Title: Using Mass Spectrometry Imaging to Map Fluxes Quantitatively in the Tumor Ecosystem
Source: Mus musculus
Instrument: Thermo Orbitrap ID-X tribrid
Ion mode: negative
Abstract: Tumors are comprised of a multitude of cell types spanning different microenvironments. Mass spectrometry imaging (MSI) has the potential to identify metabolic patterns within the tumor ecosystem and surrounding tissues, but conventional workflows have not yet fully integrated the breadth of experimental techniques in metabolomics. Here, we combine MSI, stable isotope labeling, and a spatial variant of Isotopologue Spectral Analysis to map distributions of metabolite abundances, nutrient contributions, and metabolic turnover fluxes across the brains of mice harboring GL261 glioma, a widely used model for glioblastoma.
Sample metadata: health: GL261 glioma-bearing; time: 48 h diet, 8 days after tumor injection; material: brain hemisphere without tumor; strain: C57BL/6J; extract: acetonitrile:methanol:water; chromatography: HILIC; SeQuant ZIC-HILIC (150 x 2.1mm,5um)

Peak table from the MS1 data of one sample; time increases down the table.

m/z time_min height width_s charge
632.780 10.26 1.9e3 49 -
111.009 10.26 1.8e3 16 -
748.777 10.26 1.7e3 41 -
178.051 10.30 4.5e3 178 -
200.953 10.30 3.2e3 84 -
236.920 10.30 2.9e3 218 -
594.794 10.30 2.7e3 33 -
388.877 10.30 1.9e3 95 -
350.914 10.33 1.0e4 21 -
91.031 10.33 6.5e3 8 -
74.025 10.33 2.8e3 41 -
115.040 10.33 1.9e3 49 -
88.040 10.36 6.0e3 23 -
75.009 10.36 3.9e3 80 -
93.001 10.39 3.3e4 47 -
179.056 10.39 2.4e3 16 -
90.028 10.43 8.6e3 21 -
83.025 10.43 6.4e3 27 -
96.977 10.43 5.3e3 16 -
98.025 10.43 4.2e3 100 -
74.991 10.43 2.1e3 49 -
142.051 10.43 2.0e3 27 -
77.970 10.43 1.9e3 14 -
176.961 10.46 9.1e3 74 -
95.980 10.46 8.6e3 90 -
133.014 10.46 7.3e3 29 -
107.934 10.46 4.8e3 33 -
134.047 10.46 4.7e3 22 -
88.988 10.46 4.0e3 37 -
87.003 10.46 3.0e3 23 -
162.982 10.46 2.6e3 25 -
124.040 10.46 2.4e3 33 -
117.019 10.46 2.3e3 16 -
111.009 10.46 2.2e3 18 -
390.878 10.46 2.0e3 60 -
111.020 10.46 2.0e3 8 -
117.929 10.52 4.4e3 16 -
121.041 10.52 4.0e3 18 -
154.947 10.52 4.0e3 23 -
80.965 10.52 3.0e3 41 -
93.009 10.52 2.5e3 56 -
116.072 10.52 2.2e3 21 -
93.001 10.56 3.4e4 18 -
75.962 10.56 4.7e3 18 -
74.025 10.56 2.9e3 18 -
195.033 10.56 2.9e3 29 -
129.019 10.56 1.8e3 18 -
312.901 10.59 1.2e4 162 -
175.960 10.59 8.3e3 39 -
157.123 10.59 5.8e3 53 -
238.892 10.59 5.2e3 10 -
608.884 10.59 3.4e3 33 -
192.023 10.59 2.4e3 45 -
461.866 10.59 2.3e3 41 -
133.014 10.62 6.9e3 10 -
134.047 10.62 4.4e3 14 -
91.040 10.62 3.2e3 23 -
197.040 10.62 2.7e3 16 -
142.051 10.62 2.5e3 10 -
179.056 10.62 2.5e3 10 -
135.045 10.62 1.9e3 25 -
158.950 10.65 6.0e3 57 -
98.025 10.65 4.2e3 10 -
144.975 10.65 4.0e3 109 -
96.009 10.65 2.6e3 70 -
129.056 10.65 2.0e3 23 -
166.957 10.65 1.7e3 53 -
100.986 10.69 6.8e3 21 -
572.813 10.69 5.3e3 25 -
125.900 10.69 4.1e3 23 -
90.971 10.69 4.0e3 18 -
121.029 10.69 3.6e3 97 -
760.905 10.69 2.2e3 45 -
294.890 10.72 6.9e3 158 -
102.056 10.72 3.2e3 41 -
77.970 10.72 2.1e3 23 -
97.041 10.72 1.9e3 23 -
548.867 10.75 2.0e4 230 -
350.914 10.75 1.5e4 10 -
472.858 10.75 1.8e3 37 -
392.877 10.78 2.2e4 222 -
194.906 10.78 1.3e4 16 -
234.920 10.78 8.4e3 43 -
91.031 10.78 6.7e3 21 -
87.009 10.78 5.6e3 12 -
75.962 10.78 4.2e3 31 -
121.041 10.78 4.1e3 29 -
275.882 10.78 2.8e3 21 -
74.025 10.78 2.3e3 12 -
87.003 10.78 2.1e3 14 -
242.978 10.78 1.9e3 10 -
702.848 10.78 1.9e3 33 -
171.139 10.78 1.8e3 23 -
350.914 10.82 1.4e4 10 -
724.831 10.82 4.5e3 47 -
107.934 10.82 3.8e3 18 -
93.009 10.82 2.1e3 8 -
115.040 10.82 1.9e3 23 -
564.840 10.82 1.8e3 21 -
87.045 10.82 1.7e3 53 -
93.001 10.85 3.3e4 12 -
133.014 10.85 6.5e3 12 -
100.986 10.85 5.9e3 8 -
134.047 10.85 4.8e3 10 -
85.029 10.85 3.7e3 10 -
91.040 10.85 3.1e3 8 -
196.036 10.85 2.4e3 72 -
666.856 10.85 2.0e3 21 -
94.990 10.88 8.0e3 82 -
90.971 10.88 4.5e3 16 -
746.806 10.88 2.0e3 29 -
88.988 10.91 3.9e3 41 -
99.020 10.91 3.7e3 66 -
93.009 10.91 1.8e3 10 -
102.020 10.91 1.7e3 35 -
91.021 10.95 2.8e4 35 -
195.033 10.95 2.8e3 18 -
142.051 10.95 2.0e3 20 -
234.920 10.98 7.5e3 25 -
655.867 10.98 1.8e3 21 -
93.001 11.01 3.1e4 8 -
87.009 11.01 5.0e3 20 -
125.900 11.01 4.1e3 20 -
117.929 11.01 3.8e3 12 -
195.906 11.01 3.5e3 10 -
272.883 11.01 2.5e3 10 -
74.025 11.01 2.1e3 14 -
116.072 11.01 2.0e3 16 -
726.795 11.01 2.0e3 18 -
107.934 11.04 4.8e3 14 -
134.047 11.04 4.6e3 43 -
96.960 11.04 4.0e3 39 -
145.098 11.04 3.8e3 14 -
75.009 11.04 3.4e3 16 -
148.040 11.04 3.0e3 101 -
87.003 11.04 2.4e3 10 -
117.019 11.04 2.4e3 43 -
343.044 11.04 1.9e3 14 -
83.025 11.08 7.3e3 43 -
97.041 11.08 1.9e3 43 -
88.040 11.11 6.8e3 45 -
93.019 11.11 5.3e3 66 -
85.029 11.11 4.1e3 20 -
74.991 11.11 2.1e3 21 -
173.009 11.11 1.8e3 51 -
78.967 11.11 1.7e3 115 -
80.963 11.11 1.7e3 74 -
112.986 11.14 1.5e4 232 -
133.014 11.14 7.1e3 21 -
158.950 11.14 5.5e3 53 -
98.025 11.14 4.8e3 35 -
197.040 11.14 2.2e3 53 -
115.040 11.14 2.1e3 18 -
179.056 11.14 2.1e3 18 -
102.056 11.17 3.4e3 33 -
91.040 11.17 3.2e3 21 -
87.003 11.17 2.7e3 35 -
77.970 11.17 2.0e3 25 -
110.025 11.17 1.9e3 61 -
100.986 11.21 6.2e3 20 -
138.935 11.21 5.1e3 115 -
157.949 11.21 4.6e3 14 -
116.035 11.21 2.5e3 25 -
116.072 11.21 1.8e3 12 -
176.961 11.24 8.0e3 51 -
632.779 11.24 2.5e3 49 -
142.051 11.24 2.2e3 25 -
124.040 11.24 2.2e3 53 -
194.030 11.24 1.8e3 29 -
91.031 11.27 6.3e3 21 -
212.913 11.27 4.8e3 172 -
74.025 11.27 3.0e3 29 -
560.841 11.27 1.9e3 18 -
91.021 11.30 3.1e4 18 1
234.920 11.30 8.7e3 12 -
88.040 11.30 6.1e3 27 -
90.971 11.34 4.8e3 25 -
93.001 11.37 3.6e4 25 -
101.024 11.37 1.7e4 177 -
173.104 11.37 4.5e3 8 -
107.934 11.37 4.4e3 14 -
549.851 11.37 3.9e3 43 -
116.072 11.37 1.8e3 18 -
98.025 11.40 4.2e3 12 -
75.962 11.40 4.2e3 18 -
154.947 11.40 2.7e3 12 -
116.035 11.40 2.4e3 20 -
128.035 11.44 1.3e4 299 -
173.104 11.44 8.2e3 12 1
133.014 11.44 6.9e3 12 -
91.031 11.44 6.2e3 10 -
92.034 11.44 5.2e3 16 -
157.949 11.44 4.5e3 8 -
121.041 11.44 3.9e3 18 -
131.083 11.44 3.0e3 14 -
148.040 11.44 2.9e3 27 -
99.926 11.44 1.9e3 12 -
160.949 11.44 1.9e3 84 -
234.920 11.50 8.9e3 20 -
125.900 11.50 4.9e3 49 -
102.056 11.50 3.2e3 21 -
96.009 11.50 2.4e3 18 -
93.009 11.50 2.4e3 10 -
74.994 11.50 1.8e3 21 -
133.014 11.53 7.2e3 14 -
107.934 11.53 4.8e3 20 -
75.962 11.53 4.6e3 16 -
98.025 11.53 4.3e3 16 -
584.937 11.53 1.8e3 84 -
100.986 11.57 7.3e3 23 -
175.960 11.57 6.2e3 12 -
96.977 11.57 5.9e3 70 -
93.019 11.57 5.7e3 27 -
235.923 11.57 4.2e3 239 -
99.020 11.57 4.0e3 16 -
179.056 11.57 2.7e3 16 -
117.019 11.57 2.3e3 29 -
388.877 11.57 1.9e3 45 -
74.991 11.57 1.9e3 23 -
372.902 11.60 3.2e4 232 -
252.934 11.60 2.0e4 203 -
330.911 11.60 1.1e4 180 -
95.980 11.60 9.3e3 14 -
414.859 11.60 8.0e3 191 -
293.176 11.60 7.2e3 168 1
572.812 11.60 6.9e3 139 -
157.123 11.60 6.2e3 61 1
372.890 11.60 5.6e3 234 1
85.030 11.60 4.8e3 53 -
608.883 11.60 4.6e3 65 -
121.041 11.60 4.1e3 18 -
230.914 11.60 3.8e3 154 -
594.794 11.60 3.5e3 64 -
200.953 11.60 2.6e3 41 -
162.982 11.60 2.6e3 112 -
195.033 11.60 2.4e3 37 -
388.868 11.60 2.2e3 193 -
726.795 11.60 2.1e3 47 -
97.041 11.60 1.9e3 16 -
93.001 11.63 3.8e4 20 -
83.025 11.63 6.7e3 33 -
87.009 11.63 5.8e3 33 -
144.975 11.63 4.7e3 78 -
157.949 11.63 4.4e3 16 -
88.988 11.63 4.3e3 20 -
124.040 11.63 2.3e3 18 -
82.030 11.63 1.9e3 43 -
114.936 11.63 1.8e3 18 -
173.495 11.66 5.3e3 29 -
90.971 11.66 5.1e3 23 -
281.249 11.66 2.7e3 127 -
127.897 11.66 2.3e3 18 -
129.019 11.66 1.9e3 31 -
172.958 11.70 3.9e3 55 -
195.906 11.73 2.9e3 8 -
272.883 11.73 2.7e3 8 -
179.056 11.73 2.4e3 25 -
121.029 11.79 3.2e3 31 -
94.993 11.79 2.3e3 8 -
116.035 11.79 2.0e3 8 -
94.979 11.83 4.5e3 14 -
157.949 11.83 4.2e3 22 -
80.965 11.83 2.8e3 23 -
235.954 11.83 2.7e3 53 -
746.813 11.83 2.5e3 90 -
571.829 11.83 1.9e3 74 -
234.920 11.86 7.9e3 71 -
107.934 11.86 5.4e3 18 -
75.962 11.86 4.6e3 37 -
102.056 11.86 2.8e3 14 -
87.003 11.86 2.6e3 14 -
116.959 11.86 2.4e3 6 -
760.901 11.86 2.3e3 55 -
218.921 11.86 1.8e3 39 -
96.977 11.89 5.4e3 45 -
96.960 11.89 2.6e3 20 -
124.040 11.89 2.3e3 20 -
195.906 11.92 6.0e3 8 -
172.958 11.92 5.6e3 23 -
114.934 11.92 3.8e3 16 -
91.040 11.92 3.0e3 16 -
351.311 11.92 2.8e3 16 -
80.965 11.92 2.6e3 8 -
93.009 11.92 2.4e3 18 -
94.993 11.92 2.3e3 8 -
142.051 11.92 2.2e3 37 -
74.025 11.96 2.7e3 27 -
96.009 11.96 2.6e3 133 -
100.040 11.96 1.9e3 33 -
94.001 11.96 1.8e3 12 -
100.986 11.99 8.0e3 22 -
148.040 11.99 2.5e3 22 -
127.897 11.99 2.1e3 14 -
94.990 12.02 7.7e3 29 -
90.971 12.02 5.3e3 23 -
125.899 12.02 3.9e3 69 -
724.830 12.02 3.1e3 55 -
200.953 12.02 2.5e3 18 -
116.072 12.02 2.4e3 21 -
95.980 12.05 8.3e3 29 -
166.054 12.05 6.9e3 102 -
175.960 12.05 6.8e3 16 -
121.041 12.05 4.1e3 45 -
760.903 12.05 2.5e3 39 -
195.033 12.05 2.1e3 22 -
726.794 12.05 1.9e3 41 -
191.020 12.09 1.8e4 80 -
107.934 12.09 5.1e3 27 -
93.019 12.09 5.0e3 16 -
130.087 12.09 3.7e3 67 -
102.056 12.09 2.8e3 16 -
115.040 12.09 1.7e3 18 -
666.857 12.12 2.1e3 20 -
117.019 12.12 2.1e3 18 -
111.009 12.12 1.9e3 86 -
86.975 12.15 1.6e4 263 -
99.020 12.15 4.2e3 35 -
90.028 12.18 8.3e3 14 -
133.014 12.18 7.7e3 10 -
91.031 12.18 5.8e3 25 -
173.495 12.18 5.2e3 35 -
215.937 12.18 2.2e3 80 -
129.019 12.18 1.9e3 72 -
88.040 12.22 7.2e3 37 -
158.950 12.22 4.9e3 37 -
148.040 12.22 3.1e3 65 -
74.025 12.22 2.4e3 10 -
75.009 12.25 3.5e3 53 -
80.965 12.25 3.2e3 67 -
102.056 12.25 3.0e3 8 -
74.991 12.25 2.4e3 69 -
129.056 12.25 2.0e3 16 -
100.986 12.28 8.2e3 18 -
133.014 12.28 6.7e3 16 -
85.029 12.28 5.5e3 20 -
76.970 12.35 3.5e4 8 -
94.990 12.35 7.3e3 31 -
179.056 12.35 2.0e3 20 -
194.906 12.38 3.8e4 8 -
274.882 12.38 1.6e4 28 -
88.040 12.38 5.8e3 10 -
195.906 12.38 4.2e3 16 -
99.020 12.38 3.6e3 10 -
116.072 12.38 2.5e3 14 -
114.935 12.38 2.4e3 14 -
176.961 12.41 8.3e3 63 -
92.022 12.41 7.9e3 8 -
91.031 12.41 6.1e3 20 -
157.123 12.41 5.6e3 59 -
125.900 12.41 4.7e3 8 -
134.047 12.41 4.6e3 24 -
102.056 12.41 3.7e3 8 -
121.029 12.41 3.1e3 33 -
116.035 12.41 2.2e3 41 -
87.045 12.41 1.7e3 114 -
95.980 12.45 7.8e3 16 -
87.009 12.45 5.7e3 20 -
90.971 12.45 5.3e3 22 -
75.962 12.45 4.1e3 20 -
237.125 12.45 3.5e3 192 -
200.953 12.45 2.7e3 22 -
124.040 12.45 2.2e3 20 -
394.872 12.48 3.2e3 184 -
350.914 12.51 9.5e3 6 -
648.821 12.51 2.4e3 10 -
88.040 12.58 5.9e3 14 -
99.926 12.61 5.3e3 16 -
133.014 12.61 5.2e3 10 -
91.040 12.61 3.7e3 63 -
85.029 12.61 3.4e3 10 -
374.879 12.64 8.4e3 63 -
92.022 12.64 7.3e3 12 -
94.993 12.64 5.5e3 31 -
157.949 12.64 4.5e3 61 -
312.913 12.64 2.4e3 59 -
200.953 12.64 2.3e3 33 -
115.040 12.64 2.2e3 28 -
83.025 12.68 6.7e3 74 -
134.047 12.68 4.6e3 31 -
158.950 12.68 4.4e3 24 -
571.830 12.68 2.6e3 14 -
97.041 12.68 1.9e3 55 -
105.044 12.68 1.8e3 47 -
194.906 12.71 2.5e4 8 -
101.024 12.71 1.8e4 113 -
91.031 12.71 6.2e3 22 -
117.929 12.71 6.0e3 12 -
93.019 12.71 5.5e3 43 -
85.030 12.71 4.7e3 12 -
124.040 12.71 2.5e3 27 -
272.883 12.71 2.4e3 12 -
116.959 12.71 1.8e3 51 -
87.009 12.74 6.3e3 35 -
175.960 12.74 6.3e3 41 -
90.971 12.74 5.5e3 12 -
98.025 12.74 4.9e3 78 -
99.020 12.74 4.7e3 18 -
75.962 12.74 4.1e3 18 -
436.841 12.74 3.8e3 43 -
121.041 12.74 3.7e3 18 -
